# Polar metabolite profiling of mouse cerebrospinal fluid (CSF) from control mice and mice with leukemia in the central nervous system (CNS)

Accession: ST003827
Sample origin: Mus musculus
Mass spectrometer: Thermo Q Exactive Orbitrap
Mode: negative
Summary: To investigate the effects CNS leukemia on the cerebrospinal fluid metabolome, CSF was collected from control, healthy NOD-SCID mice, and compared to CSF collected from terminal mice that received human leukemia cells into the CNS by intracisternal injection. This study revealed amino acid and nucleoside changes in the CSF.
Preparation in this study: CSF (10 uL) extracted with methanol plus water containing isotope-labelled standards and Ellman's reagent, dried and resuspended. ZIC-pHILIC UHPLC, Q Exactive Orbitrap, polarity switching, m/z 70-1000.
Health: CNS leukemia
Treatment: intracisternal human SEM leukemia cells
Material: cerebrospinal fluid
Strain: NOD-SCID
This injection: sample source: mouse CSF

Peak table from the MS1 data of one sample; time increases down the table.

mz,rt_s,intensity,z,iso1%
319.048,534,1.8e6,-,-
216.993,534,1.6e6,-,-
350.042,534,1.5e6,-,-
515.089,534,1.5e6,1,6
429.090,534,1.4e6,-,-
500.126,534,1.2e6,-,-
235.010,534,1.2e6,-,-
188.020,534,1.1e6,-,-
322.047,534,1.1e6,-,-
403.053,534,9.3e5,-,-
439.074,534,7.1e5,-,-
360.026,534,7.0e5,-,-
322.087,534,6.6e5,-,-
226.997,534,6.1e5,-,-
349.023,534,6.0e5,-,-
363.094,534,5.8e5,-,-
368.062,534,5.6e5,-,-
448.021,534,5.6e5,-,-
290.089,534,5.5e5,-,-
320.071,534,5.1e5,-,-
287.030,534,4.9e5,-,-
283.056,534,4.7e5,-,-
323.043,535,3.5e6,-,-
423.090,535,2.5e6,-,-
402.014,535,6.4e5,-,-
409.080,536,3.6e6,-,-
196.025,536,3.1e6,-,-
130.062,536,2.5e6,-,-
283.023,536,1.2e6,-,-
160.842,536,1.1e6,-,-
294.083,536,1.1e6,-,-
180.023,536,8.0e5,-,-
238.065,536,7.9e5,-,-
405.084,536,6.7e5,-,-
232.047,536,6.2e5,-,-
228.052,536,5.4e5,-,-
327.048,536,5.1e5,-,-
376.089,536,5.1e5,-,-
375.076,536,4.9e5,-,-
91.700,536,4.8e5,-,-
308.982,536,4.7e5,-,-
353.037,537,3.0e6,1,12
168.013,538,4.0e6,-,-
197.022,538,2.7e6,-,-
155.000,538,2.2e6,-,-
275.041,538,2.2e6,-,-
343.052,538,1.3e6,-,-
128.007,538,8.5e5,-,-
104.007,538,7.5e5,-,-
321.064,538,7.3e5,-,-
393.080,538,7.3e5,-,-
403.089,538,6.8e5,-,-
279.072,538,6.7e5,-,-
424.094,538,6.6e5,1,19
271.057,538,6.2e5,-,-
250.057,538,6.1e5,-,-
536.044,538,5.9e5,-,-
394.082,538,5.8e5,-,-
239.020,538,5.6e5,-,-
258.062,538,5.3e5,-,-
333.019,538,5.0e5,-,-
243.051,538,4.9e5,-,-
522.976,538,4.9e5,-,-
306.083,538,4.9e5,-,-
319.031,538,4.8e5,-,-
334.076,539,5.6e6,1,17
255.992,539,2.3e6,-,-
341.037,539,1.5e6,-,-
237.062,539,5.9e6,-,-
357.068,539,5.0e6,1,11
263.041,539,2.6e6,1,15
197.808,539,2.4e6,-,-
135.025,539,2.3e6,-,-
195.811,539,2.3e6,-,-
439.149,539,1.7e6,1,23
359.048,539,1.6e6,-,-
199.805,539,1.4e6,-,-
155.012,539,1.3e6,-,-
397.111,539,1.1e6,-,-
276.073,539,9.7e5,-,-
325.998,539,9.6e5,-,-
326.045,539,9.4e5,-,-
410.084,539,8.9e5,-,-
227.020,539,8.6e5,-,-
387.079,539,8.4e5,-,-
586.993,539,7.2e5,-,-
211.025,539,6.7e5,-,-
282.039,539,6.6e5,-,-
144.006,539,6.3e5,-,-
346.071,539,6.2e5,-,-
417.068,539,5.5e5,-,-
355.069,539,5.2e5,-,-
260.993,539,5.1e5,-,-
353.019,539,5.0e5,-,-
290.052,539,4.9e5,-,-
276.987,539,4.6e5,-,-
369.085,540,4.4e6,1,17
331.073,540,3.2e6,1,15
287.041,541,3.9e6,-,-
343.042,541,3.7e6,1,13
327.058,541,2.9e6,1,17
165.031,541,2.9e6,-,-
339.096,541,2.2e6,-,-
164.983,541,1.9e6,-,-
165.053,541,1.9e6,-,-
368.089,541,1.2e6,-,-
233.030,541,1.1e6,-,-
223.046,541,1.1e6,-,-
163.014,541,1.0e6,-,-
232.046,541,8.8e5,-,-
273.073,541,7.8e5,-,-
535.097,541,7.4e5,-,-
251.041,541,6.5e5,-,-
273.062,541,5.9e5,-,-
275.093,541,5.2e5,-,-
339.108,541,5.2e5,-,-
374.074,541,4.9e5,-,-
344.008,541,4.8e5,-,-
224.996,541,4.6e5,-,-
345.068,542,4.3e6,-,-
373.045,542,3.1e6,1,14
339.058,542,1.7e6,-,-
369.014,542,1.3e6,-,-
262.057,542,3.0e6,-,-
355.035,542,2.8e6,1,21
329.073,542,2.5e6,1,14
165.097,542,2.4e6,-,-
391.089,542,1.5e6,-,-
249.025,542,1.5e6,-,-
88.012,542,1.2e6,-,-
347.063,542,1.2e6,-,-
233.067,542,1.2e6,-,-
82.954,542,1.1e6,-,-
355.059,542,1.1e6,-,-
419.084,542,9.4e5,-,-
361.078,542,9.1e5,-,-
155.018,542,8.2e5,-,-
135.072,542,8.0e5,-,-
313.067,542,7.5e5,-,-
295.067,542,7.0e5,-,-
451.022,542,6.5e5,-,-
185.046,542,6.3e5,-,-
84.770,542,6.2e5,-,-
148.994,542,5.4e5,-,-
349.041,542,5.2e5,-,-
343.033,543,6.6e5,-,-
222.999,544,1.4e6,-,-
408.084,544,1.2e6,-,-
215.056,544,1.2e6,-,-
192.052,544,1.1e6,-,-
246.062,544,8.9e5,-,-
168.048,544,7.6e5,-,-
321.064,544,7.6e5,-,-
396.025,544,7.6e5,-,-
189.041,544,7.3e5,-,-
236.078,544,6.9e5,-,-
365.073,544,6.6e5,-,-
295.056,544,5.8e5,-,-
396.972,544,5.7e5,-,-
519.104,544,5.0e5,-,-
412.099,544,4.9e5,-,-
165.035,545,5.5e6,-,-
88.040,545,4.1e6,-,-
155.000,545,2.9e6,-,-
84.009,545,2.3e6,-,-
162.041,545,1.2e6,-,-
187.025,545,8.0e5,-,-
219.034,545,7.2e5,-,-
527.044,545,6.7e5,-,-
338.099,545,6.2e5,-,-
468.089,545,5.8e5,-,-
523.112,545,5.6e5,-,-
261.073,545,5.5e5,-,-
321.093,545,5.4e5,-,-
351.056,545,5.2e5,-,-
267.072,545,5.1e5,-,-
203.056,545,4.7e5,-,-
466.089,547,7.6e5,-,-
321.083,547,5.9e6,1,14
438.094,547,4.2e6,-,-
143.035,547,3.6e6,-,-
367.070,547,3.2e6,1,12
351.094,547,2.9e6,-,-
411.096,547,2.7e6,-,-
428.030,547,2.6e6,-,-
352.094,547,2.4e6,-,-
193.035,547,2.3e6,-,-
393.068,547,2.0e6,-,-
289.057,547,1.7e6,-,-
377.073,547,1.3e6,-,-
309.916,547,1.3e6,-,-
221.030,547,1.2e6,-,-
497.096,547,1.1e6,1,15
453.070,547,1.1e6,-,-
184.025,547,1.0e6,-,-
451.091,547,9.9e5,-,-
90.028,547,9.9e5,-,-
380.065,547,9.7e5,-,-
118.999,547,8.6e5,-,-
181.014,547,8.5e5,-,-
263.022,547,8.5e5,-,-
483.117,547,8.1e5,-,-
421.080,547,7.8e5,-,-
170.046,547,7.3e5,-,-
381.105,547,6.8e5,-,-
334.059,547,6.7e5,-,-
457.084,547,6.5e5,-,-
366.073,547,6.5e5,-,-
245.078,547,6.3e5,-,-
284.042,547,6.2e5,-,-
539.106,547,5.9e5,-,-
553.122,547,5.7e5,-,-
469.102,547,5.4e5,-,-
366.038,547,5.2e5,-,-
425.074,547,5.0e5,-,-
421.099,547,4.9e5,-,-
291.072,548,3.3e6,-,-
381.085,548,2.1e6,-,-
364.069,548,7.4e5,-,-
161.046,549,4.0e6,-,-
467.086,549,3.9e6,-,-
142.015,549,3.0e6,-,-
385.042,549,1.7e6,1,19
303.036,549,1.5e6,-,-
293.069,549,1.3e6,-,-
280.068,549,1.1e6,-,-
453.106,549,1.0e6,-,-
127.040,549,1.0e6,-,-
322.047,549,1.0e6,-,-
407.084,549,1.0e6,-,-
328.068,549,9.9e5,-,-
95.014,549,9.5e5,-,-
383.064,549,9.2e5,-,-
339.036,549,9.0e5,-,-
391.052,549,8.8e5,-,-
325.059,549,8.2e5,-,-
169.062,549,8.0e5,-,-
216.051,549,7.9e5,-,-
269.015,549,7.6e5,-,-
391.069,549,6.9e5,-,-
198.041,549,6.4e5,-,-
397.080,549,6.3e5,-,-
281.031,549,6.0e5,-,-
447.078,549,5.6e5,-,-
437.095,549,4.8e5,-,-
324.047,549,4.8e5,-,-
171.041,549,4.7e5,-,-
153.031,550,2.7e6,-,-
257.982,550,1.6e6,-,-
367.033,550,1.4e6,-,-
163.061,550,9.2e5,-,-
260.041,550,7.6e5,-,-
259.985,550,6.6e5,-,-
253.057,550,5.9e5,-,-
509.096,550,5.5e5,-,-
433.099,550,5.4e5,-,-
261.025,550,5.2e5,-,-
406.100,550,4.9e5,-,-
418.068,551,1.9e6,-,-
363.057,551,6.2e5,-,-
159.030,552,5.2e6,-,-
125.024,552,4.7e6,-,-
155.000,552,4.0e6,-,-
437.075,552,2.0e6,1,21
141.019,552,2.0e6,-,-
131.035,552,1.5e6,-,-
207.051,552,1.2e6,-,-
158.046,552,1.1e6,-,-
154.051,552,8.7e5,-,-
125.007,552,7.1e5,-,-
94.030,552,6.2e5,-,-
437.058,552,5.7e5,-,-
184.010,552,5.6e5,-,-
267.061,552,5.1e5,-,-
395.047,552,4.9e5,-,-
491.085,552,4.8e5,-,-
269.031,552,4.7e5,-,-
282.062,553,8.8e5,-,-
371.084,553,5.5e5,-,-
379.070,553,3.4e6,1,13
465.070,553,3.0e6,1,19
357.047,553,2.4e6,-,-
389.054,553,1.7e6,-,-
160.062,553,1.7e6,-,-
266.088,553,1.4e6,-,-
407.064,553,1.3e6,-,-
417.049,553,1.3e6,-,-
338.045,553,1.1e6,1,37
321.028,553,1.0e6,-,-
362.054,553,7.0e5,-,-
433.044,553,6.4e5,-,-
481.101,553,5.9e5,-,-
184.062,553,5.7e5,-,-
306.986,554,6.0e6,1,14
379.033,555,4.3e6,-,-
353.993,555,3.4e6,1,12
362.042,555,2.0e6,-,-
130.051,555,1.4e6,-,-
346.057,555,9.9e5,-,-
115.040,555,8.7e5,-,-
464.073,555,7.5e5,-,-
378.074,555,5.9e5,-,-
458.095,555,4.9e5,-,-
394.069,555,4.7e5,-,-
276.041,555,4.7e5,-,-
445.044,556,2.3e6,1,20
305.033,556,1.9e6,-,-
444.047,556,5.6e5,-,-
127.051,557,3.3e6,-,-
165.020,557,1.5e6,-,-
173.046,557,1.0e6,-,-
197.996,557,6.3e5,-,-
372.051,557,5.6e5,-,-
134.988,557,5.4e5,-,-
164.036,557,4.8e5,-,-
383.048,558,4.2e6,1,18
264.073,558,4.6e6,-,-
155.000,558,2.9e6,-,-
130.999,558,2.1e6,-,-
142.051,558,2.0e6,-,-
112.052,558,1.1e6,-,-
156.067,558,9.6e5,-,-
191.011,558,9.5e5,-,-
378.037,558,9.4e5,-,-
172.062,558,9.3e5,-,-
425.004,558,6.5e5,-,-
189.041,558,6.4e5,-,-
342.062,558,6.0e5,-,-
204.052,558,5.2e5,-,-
153.990,558,4.9e5,-,-
188.020,558,4.7e5,-,-
109.041,560,3.3e6,-,-
390.037,560,2.5e6,-,-
277.038,560,1.7e6,-,-
395.064,560,1.6e6,-,-
392.037,560,1.4e6,-,-
202.072,560,1.4e6,-,-
113.036,560,1.1e6,-,-
136.040,560,9.7e5,-,-
112.040,560,9.6e5,-,-
178.992,560,8.8e5,-,-
271.004,560,6.4e5,-,-
101.044,560,5.9e5,-,-
97.030,560,5.7e5,-,-
390.049,560,5.5e5,-,-
378.049,561,4.8e5,-,-
165.067,561,5.3e6,-,-
140.035,561,2.1e6,-,-
204.088,561,1.4e6,-,-
168.030,561,8.6e5,-,-
70.030,561,8.3e5,-,-
249.022,561,7.2e5,-,-
348.063,561,7.1e5,-,-
125.044,561,6.9e5,-,-
300.073,561,5.7e5,-,-
139.051,561,5.1e5,-,-
265.076,561,5.0e5,-,-
338.017,561,4.8e5,-,-
125.036,561,4.7e5,-,-
393.079,562,6.0e5,-,-
349.059,563,3.1e6,1,11
347.043,563,1.8e6,-,-
421.063,563,1.1e6,1,24
191.012,563,8.2e5,-,-
191.013,563,7.5e5,-,-
166.054,563,6.7e5,-,-
155.018,563,5.6e5,-,-
300.040,564,1.3e6,-,-
349.042,564,1.4e6,-,-
82.030,564,1.2e6,-,-
174.017,564,7.7e5,-,-
163.051,564,7.6e5,-,-
197.979,564,6.8e5,-,-
341.110,564,5.7e5,-,-
166.070,564,5.1e5,-,-
387.038,566,7.3e5,-,-
339.058,566,4.7e6,1,11
374.042,566,2.5e6,-,-
319.048,566,2.2e6,1,14
341.073,566,1.5e6,-,-
359.043,566,1.2e6,1,23
297.026,566,1.1e6,-,-
201.021,566,1.1e6,-,-
316.036,566,1.0e6,-,-
345.028,566,9.6e5,-,-
278.999,566,7.9e5,-,-
449.075,566,7.7e5,-,-
507.081,566,7.4e5,-,-
151.994,566,6.6e5,-,-
429.049,566,6.0e5,-,-
100.988,566,5.5e5,-,-
208.986,566,5.3e5,-,-
318.052,566,4.8e5,-,-
317.033,567,2.9e6,1,15
351.057,568,3.8e6,-,-
355.052,568,2.5e6,1,13
145.051,568,1.6e6,-,-
186.004,568,1.1e6,-,-
211.002,568,7.6e5,-,-
265.020,568,7.2e5,-,-
